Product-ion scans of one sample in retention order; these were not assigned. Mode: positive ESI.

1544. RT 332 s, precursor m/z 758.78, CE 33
266.85 213; 281.13 684; 282.54 216; 298.56 432; 304.65 190; 313.52 94; 325.01 355; 326.18 98; 341.38 212; 359.00 279;
429.41 258; 430.32 204; 478.49 376; 479.43 175; 481.77 122; 482.65 143; 496.51 999; 497.54 241; 500.56 150; 502.61 974;
503.55 287; 504.25 102; 520.32 186; 535.24 118; 543.59 143; 560.64 121; 565.52 265; 569.66 159; 617.83 392; 641.22 101;
689.14 106; 712.20 93; 722.73 175; 728.43 103; 739.92 236; 740.85 124

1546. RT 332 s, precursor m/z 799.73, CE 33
519.48 999; 520.43 230; 521.43 948; 522.47 197

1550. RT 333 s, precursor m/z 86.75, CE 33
85.99 74; 86.88 999

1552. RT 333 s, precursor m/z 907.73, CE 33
553.38 999; 554.36 319; 629.36 190; 630.46 49

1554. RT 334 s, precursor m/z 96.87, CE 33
95.85 999; 96.87 187

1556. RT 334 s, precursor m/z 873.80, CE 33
533.51 438; 534.53 189; 592.39 117; 593.50 999; 594.43 346; 595.43 66

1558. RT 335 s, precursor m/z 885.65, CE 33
547.45 538; 548.42 137; 579.51 46; 607.49 999; 608.58 260; 857.73 154; 858.88 80

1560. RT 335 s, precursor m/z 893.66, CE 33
539.38 999; 540.40 276; 615.31 84

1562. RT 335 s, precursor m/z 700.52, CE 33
357.40 446; 358.59 85; 374.93 44; 411.47 56; 429.37 999; 430.48 220; 680.70 57; 681.53 228; 682.85 185; 683.50 707

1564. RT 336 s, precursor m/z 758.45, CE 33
249.12 107; 265.08 112; 266.53 40; 267.15 98; 281.20 999; 282.17 105; 298.17 66; 298.79 356; 325.14 116; 327.01 46;
341.08 259; 341.95 45; 355.29 82; 358.84 93; 415.17 143; 429.14 355; 430.17 45; 503.15 437; 504.20 58

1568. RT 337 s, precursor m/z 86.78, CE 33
86.00 58; 86.92 999

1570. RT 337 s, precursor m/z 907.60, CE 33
553.29 999; 554.40 305; 629.37 174; 630.30 45

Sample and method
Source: Nicotiana tabacum
Sample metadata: strain: White Burley; material: leaf; method: LC-MS positive ion mode, Thermo LTQ
Project: M-CMV infected Nicotiana tabacum
